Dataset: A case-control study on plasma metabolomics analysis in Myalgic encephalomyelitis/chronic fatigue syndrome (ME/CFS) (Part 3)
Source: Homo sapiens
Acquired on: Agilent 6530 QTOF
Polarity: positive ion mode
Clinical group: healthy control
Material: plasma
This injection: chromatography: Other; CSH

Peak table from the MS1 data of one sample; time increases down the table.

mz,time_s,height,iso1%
900.485,331,2.5e3,-
867.265,331,2.5e3,-
700.526,332,1.2e4,42
1525.163,332,6.7e3,-
779.598,332,6.7e3,-
800.604,332,6.5e3,-
1191.339,332,2.8e3,148
1549.133,332,2.4e3,136
783.068,332,1.0e4,-
1162.353,332,7.5e3,133
1531.643,332,5.6e3,232
1532.638,332,5.2e3,-
178.122,332,4.1e3,-
1558.164,333,9.8e3,-
1542.640,333,4.6e3,72
772.076,333,4.5e3,-
1460.100,333,3.4e3,108
1282.452,333,2.9e3,62
828.611,333,7.2e3,-
753.564,333,6.1e3,-
1601.107,333,5.0e3,-
877.678,333,4.0e3,-
706.576,333,3.0e3,-
390.279,333,2.7e3,-
1588.148,333,2.5e3,-
756.588,334,1.2e4,-
1557.164,334,6.3e3,-
1567.651,334,4.7e3,87
300.152,334,4.2e3,-
1556.642,334,3.4e3,97
1551.147,334,3.3e3,-
1216.841,334,3.1e3,110
850.558,334,3.1e3,-
1566.159,334,2.6e3,-
1552.135,334,8.0e3,74
781.609,334,7.6e3,-
746.580,334,7.5e3,-
1567.171,334,6.1e3,-
1187.358,334,5.8e3,159
1592.650,334,5.0e3,72
1695.047,334,4.3e3,108
1651.111,334,3.9e3,-
165.113,334,3.2e3,-
778.582,334,2.6e3,-
790.564,335,1.1e4,56
807.576,335,9.8e3,85
1537.126,335,2.9e3,-
1597.619,335,2.6e3,-
1568.168,335,1.0e4,91
1212.368,335,5.0e3,147
1578.161,335,4.2e3,85
1581.658,335,3.5e3,119
1617.157,335,3.1e3,107
1200.869,335,3.0e3,-
862.629,335,3.0e3,-
239.151,335,2.8e3,-
726.542,336,1.1e4,50
807.582,336,1.0e4,82
1602.141,336,6.9e3,84
848.564,336,5.6e3,-
1610.159,336,5.0e3,-
747.577,336,3.5e3,-
228.106,336,3.0e3,-
1604.181,336,6.8e3,76
797.078,336,3.4e3,-
759.587,337,1.2e4,-
1618.172,337,1.1e4,100
1581.188,337,8.6e3,-
1625.184,337,6.5e3,-
1606.667,337,4.5e3,78
1609.186,337,4.1e3,-
1237.374,337,4.0e3,119
1630.190,337,3.5e3,-
524.878,337,2.8e3,-
858.596,337,7.3e3,55
552.432,337,5.3e3,-
138.127,337,4.6e3,-
791.569,337,4.4e3,-
806.592,337,4.2e3,-
854.619,337,4.0e3,65
927.692,337,4.0e3,-
1631.661,337,3.5e3,-
1618.670,337,3.1e3,105
654.602,337,3.0e3,-
1668.178,337,3.0e3,-
850.570,337,2.8e3,-
890.541,338,1.1e4,71
868.649,338,9.1e3,63
538.519,338,6.5e3,44
824.605,338,4.9e3,-
854.628,338,3.6e3,74
734.600,338,1.2e4,-
300.147,338,6.4e3,-
1631.191,338,4.5e3,101
214.193,338,3.7e3,-
831.632,338,3.3e3,-
1225.379,338,3.0e3,160
916.563,338,2.8e3,-
239.149,339,3.5e3,-
846.632,339,3.5e3,-
